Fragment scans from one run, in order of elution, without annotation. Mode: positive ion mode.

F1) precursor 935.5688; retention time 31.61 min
strong (>30%): 657.344 681.344
medium (5-30%): 495.292 655.329 658.348 682.347 773.515
weak (<5%): 774.517

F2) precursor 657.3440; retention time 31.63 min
strong (>30%): 495.292
medium (5-30%): 347.095 405.136 496.296

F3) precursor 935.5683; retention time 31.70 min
strong (>30%): 657.343 681.342
medium (5-30%): 495.291 655.328 658.347 682.346 773.514 774.517

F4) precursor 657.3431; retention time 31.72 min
strong (>30%): 495.291
medium (5-30%): 347.094 405.135 496.295

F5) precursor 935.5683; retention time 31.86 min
strong (>30%): 657.344 658.348 681.344
medium (5-30%): 495.292 659.350 682.348 773.515 774.518
weak (<5%): 519.293 655.328

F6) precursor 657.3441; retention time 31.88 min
strong (>30%): 495.292
medium (5-30%): 347.094 405.136 496.295

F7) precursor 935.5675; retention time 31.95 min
strong (>30%): 657.343 658.347 681.343
medium (5-30%): 495.292 659.350 682.346 773.514
weak (<5%): 683.351 774.518

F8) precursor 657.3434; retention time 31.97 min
strong (>30%): 495.292
medium (5-30%): 347.094 405.136 496.295

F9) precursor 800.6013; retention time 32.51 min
strong (>30%): 519.292 520.295 521.307 522.310
medium (5-30%): 544.362 645.618 739.500
weak (<5%): 448.342 523.315 756.606

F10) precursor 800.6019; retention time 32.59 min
strong (>30%): 519.292 521.308
medium (5-30%): 448.345 472.364 520.295 522.310 544.362 739.499
weak (<5%): 729.517 756.611

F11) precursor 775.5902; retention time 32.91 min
strong (>30%): 472.362 518.346 730.595
medium (5-30%): 389.455 448.351 473.365 490.374 519.349 536.358 731.599

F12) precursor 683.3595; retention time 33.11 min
strong (>30%): 521.308
medium (5-30%): 347.094 405.137 520.295 522.312
weak (<5%): 448.348 519.291 645.623

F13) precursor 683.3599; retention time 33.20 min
strong (>30%): 521.308
medium (5-30%): 347.095 405.137 520.296 522.312
weak (<5%): 389.476 406.140 448.354

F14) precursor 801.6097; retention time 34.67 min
strong (>30%): 472.365 517.277 522.313 523.324 544.364 545.368 756.614
medium (5-30%): 473.368 490.375 518.281

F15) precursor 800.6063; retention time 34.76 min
strong (>30%): 472.365 517.279 518.282 522.313 523.325 544.365 545.368 756.615
medium (5-30%): 519.284 524.330

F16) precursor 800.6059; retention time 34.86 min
strong (>30%): 472.365 517.279 518.281 519.285 522.314 523.324 544.365 545.368 756.615
medium (5-30%): 524.330

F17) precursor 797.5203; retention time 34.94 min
strong (>30%): 517.279 521.309
medium (5-30%): 518.282 519.294 522.313
weak (<5%): 520.298

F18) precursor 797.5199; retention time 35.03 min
strong (>30%): 517.279 521.310
medium (5-30%): 518.282 519.294 522.313
weak (<5%): 520.298

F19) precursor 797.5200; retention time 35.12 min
strong (>30%): 517.279 521.310
medium (5-30%): 518.282 519.294 522.313

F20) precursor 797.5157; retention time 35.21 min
strong (>30%): 517.276 521.307
medium (5-30%): 518.279 519.292 522.310

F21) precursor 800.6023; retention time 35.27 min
strong (>30%): 517.276 518.279 521.307 522.311 523.323 544.362
medium (5-30%): 472.362 519.282 524.326 756.611

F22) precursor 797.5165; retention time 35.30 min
strong (>30%): 517.276 521.307
medium (5-30%): 518.279 519.291 522.310

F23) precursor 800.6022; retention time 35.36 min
strong (>30%): 472.362 517.276 518.279 521.307 522.310 523.322 544.362
medium (5-30%): 519.282 524.327 756.610

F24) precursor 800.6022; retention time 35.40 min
strong (>30%): 472.362 517.276 518.279 519.281 523.322 524.327 544.361 756.608
medium (5-30%): 522.309 545.365

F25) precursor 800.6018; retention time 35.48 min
strong (>30%): 472.362 517.276 518.279 523.323 544.362 545.364 756.611
medium (5-30%): 473.365 519.282 524.326

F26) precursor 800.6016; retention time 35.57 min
strong (>30%): 472.362 517.276 518.279 523.323 524.327 544.361 756.610
medium (5-30%): 473.366 545.366 757.611

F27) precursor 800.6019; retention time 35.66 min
strong (>30%): 472.362 517.276 518.279 523.323 524.327 544.362 756.611
medium (5-30%): 519.280 545.366 757.613

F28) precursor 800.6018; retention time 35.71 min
strong (>30%): 472.363 517.277 518.279 523.323 544.362
medium (5-30%): 522.314 524.326 545.365 756.612 757.613

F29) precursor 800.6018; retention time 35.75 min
strong (>30%): 472.362 517.276 518.279 523.323 544.362 545.366 756.613
medium (5-30%): 473.366 490.371 524.326

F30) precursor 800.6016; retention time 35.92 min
strong (>30%): 472.363 517.276 523.323 544.363 756.612
medium (5-30%): 448.294 473.366 495.294 545.367 757.614

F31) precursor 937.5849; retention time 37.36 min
strong (>30%): 657.346 683.362
medium (5-30%): 495.293 658.350 684.365 775.534
weak (<5%): 776.538

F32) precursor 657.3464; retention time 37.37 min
strong (>30%): 495.294
medium (5-30%): 347.096 405.137 448.327 496.297
weak (<5%): 200.827 389.451

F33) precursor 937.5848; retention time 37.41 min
strong (>30%): 657.346 683.362
medium (5-30%): 495.294 658.350 684.366 775.534
weak (<5%): 776.537

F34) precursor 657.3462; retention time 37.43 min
strong (>30%): 495.294
medium (5-30%): 347.096 405.138 496.297
weak (<5%): 448.315 645.576

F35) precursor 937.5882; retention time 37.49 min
strong (>30%): 657.346 683.362
medium (5-30%): 495.294 658.350 684.366 775.534
weak (<5%): 776.538

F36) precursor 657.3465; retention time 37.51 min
strong (>30%): 495.294
medium (5-30%): 347.096 405.138 496.297
weak (<5%): 645.601

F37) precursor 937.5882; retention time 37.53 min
strong (>30%): 657.347 658.350 683.362
medium (5-30%): 495.294 659.352 684.366 775.534
weak (<5%): 776.538

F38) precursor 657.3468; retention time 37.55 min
strong (>30%): 495.294
medium (5-30%): 347.096 405.138 496.297
weak (<5%): 448.302 645.556

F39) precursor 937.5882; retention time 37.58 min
strong (>30%): 657.347 683.362
medium (5-30%): 495.294 658.351 684.366 775.534 776.537
weak (<5%): 521.310

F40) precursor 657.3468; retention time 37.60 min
strong (>30%): 495.294
medium (5-30%): 347.096 405.138 496.298
weak (<5%): 252.182 448.321

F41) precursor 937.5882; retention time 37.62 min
strong (>30%): 657.347 658.351 683.362
medium (5-30%): 495.294 659.354 684.366 775.534
weak (<5%): 521.311 685.369 776.537

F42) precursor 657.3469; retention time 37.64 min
strong (>30%): 495.294
medium (5-30%): 347.096 405.138 496.298
weak (<5%): 645.596

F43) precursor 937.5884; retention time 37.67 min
strong (>30%): 657.347 683.363
medium (5-30%): 495.295 658.351 684.366 775.534 776.537

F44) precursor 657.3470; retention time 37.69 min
strong (>30%): 495.294
medium (5-30%): 347.096 405.138 496.298
weak (<5%): 448.327 645.589

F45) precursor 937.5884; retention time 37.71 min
strong (>30%): 657.347 683.362
medium (5-30%): 495.295 658.351 659.353 684.366 775.535 776.537

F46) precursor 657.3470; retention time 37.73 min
strong (>30%): 495.294
medium (5-30%): 347.096 405.138 496.298

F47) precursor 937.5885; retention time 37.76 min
strong (>30%): 657.347 683.362
medium (5-30%): 495.295 658.351 684.366 775.534
weak (<5%): 521.310 776.539

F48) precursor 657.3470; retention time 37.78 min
strong (>30%): 495.294
medium (5-30%): 347.096 405.138 496.297

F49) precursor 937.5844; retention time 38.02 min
strong (>30%): 657.344 683.360
medium (5-30%): 391.284 495.292 658.348 684.363 775.531 776.536
weak (<5%): 521.309 655.327

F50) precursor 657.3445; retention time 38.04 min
strong (>30%): 495.292
medium (5-30%): 329.374 347.096 389.431 391.284 405.137 448.317 496.295 645.579 652.746

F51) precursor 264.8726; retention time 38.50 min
strong (>30%): 264.873
medium (5-30%): 71.005 119.876 140.818 203.826 246.861 252.180 253.716
weak (<5%): 60.076 220.785

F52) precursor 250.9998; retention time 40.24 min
strong (>30%): 98.984 174.992
weak (<5%): 110.043 130.073 152.909 203.815

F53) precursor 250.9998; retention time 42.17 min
strong (>30%): 98.984 174.992
weak (<5%): 102.862 175.092 200.807 203.809 228.901

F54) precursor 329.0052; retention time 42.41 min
strong (>30%): 174.992 251.000 252.997
medium (5-30%): 98.984 176.989 252.003

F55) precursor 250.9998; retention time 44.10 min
strong (>30%): 98.984 174.992
weak (<5%): 162.884 196.193 199.256 200.805 203.811

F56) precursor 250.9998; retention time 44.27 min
strong (>30%): 98.984 174.992
weak (<5%): 200.806

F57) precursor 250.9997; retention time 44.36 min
strong (>30%): 98.984 174.992
weak (<5%): 192.915 199.252 203.809

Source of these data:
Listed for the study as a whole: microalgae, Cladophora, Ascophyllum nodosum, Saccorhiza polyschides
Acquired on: LTQ Orbitrap
Material: microalgal culture extract
Strain: CCAP 927-19
Extract: ethyl acetate
Title: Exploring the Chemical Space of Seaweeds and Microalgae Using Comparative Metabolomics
